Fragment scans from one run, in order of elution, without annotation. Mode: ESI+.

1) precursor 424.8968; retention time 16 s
90.977	100
125.859	6
149.838	5
158.965	6
220.935	65
288.922	26
296.335	6
311.005	6

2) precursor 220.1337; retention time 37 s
55.945	5
64.998	5
72.081	8
76.951	5
84.960	16
90.977	14
120.081	9
196.940	8
220.134	100

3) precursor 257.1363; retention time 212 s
52.984	4
58.908	3
62.037	3
65.982	4
68.006	3
115.087	4
140.068	23
155.105	4
257.136	100

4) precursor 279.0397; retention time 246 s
67.055	6
73.970	3
91.865	9
91.870	6
91.935	4
191.141	6
221.115	4
279.039	100

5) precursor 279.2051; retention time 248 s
67.053	4
80.948	4
117.012	4
279.205	100

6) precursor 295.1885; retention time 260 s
67.926	4
86.097	6
91.865	7
91.870	11
119.135	6
295.188	100

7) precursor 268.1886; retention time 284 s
56.941	6
91.865	16
91.871	12
199.154	7
248.082	8
250.178	92
251.182	8
268.189	100

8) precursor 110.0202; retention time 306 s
67.055	4
72.937	3
77.999	17
81.070	3
86.007	3
87.004	100
88.004	3
90.948	3
96.009	9

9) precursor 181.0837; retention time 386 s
56.965	32
57.935	8
65.902	4
71.060	4
91.867	5
97.991	14
113.964	5
116.003	9
116.972	100
123.041	27
123.080	8
132.040	5
138.938	5
139.988	21
140.068	20
152.867	5
175.028	12
181.084	16

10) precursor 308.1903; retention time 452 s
111.001	6
210.015	6
226.201	5
267.164	13
285.174	100
303.053	7
303.185	78

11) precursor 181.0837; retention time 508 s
57.935	6
71.101	2
91.865	3
98.961	4
113.964	3
116.972	100
123.042	13
123.081	4
139.988	24
140.069	4
148.962	5
181.084	6

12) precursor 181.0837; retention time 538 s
57.935	8
62.066	3
86.018	3
98.961	8
113.964	4
116.972	100
123.042	13
123.080	4
138.092	3
139.988	31
148.123	3
148.883	3
148.961	5
181.085	5

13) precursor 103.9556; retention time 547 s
58.066	12
62.930	100
91.868	6

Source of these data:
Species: Pseudomonas psychrophila
Mass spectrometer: Q Exactive
Preparation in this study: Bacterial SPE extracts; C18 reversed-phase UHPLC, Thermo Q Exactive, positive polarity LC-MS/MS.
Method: C18 RP, positive, Q Exactive
Dataset: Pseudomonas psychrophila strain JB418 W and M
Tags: bacteria, cheese culture
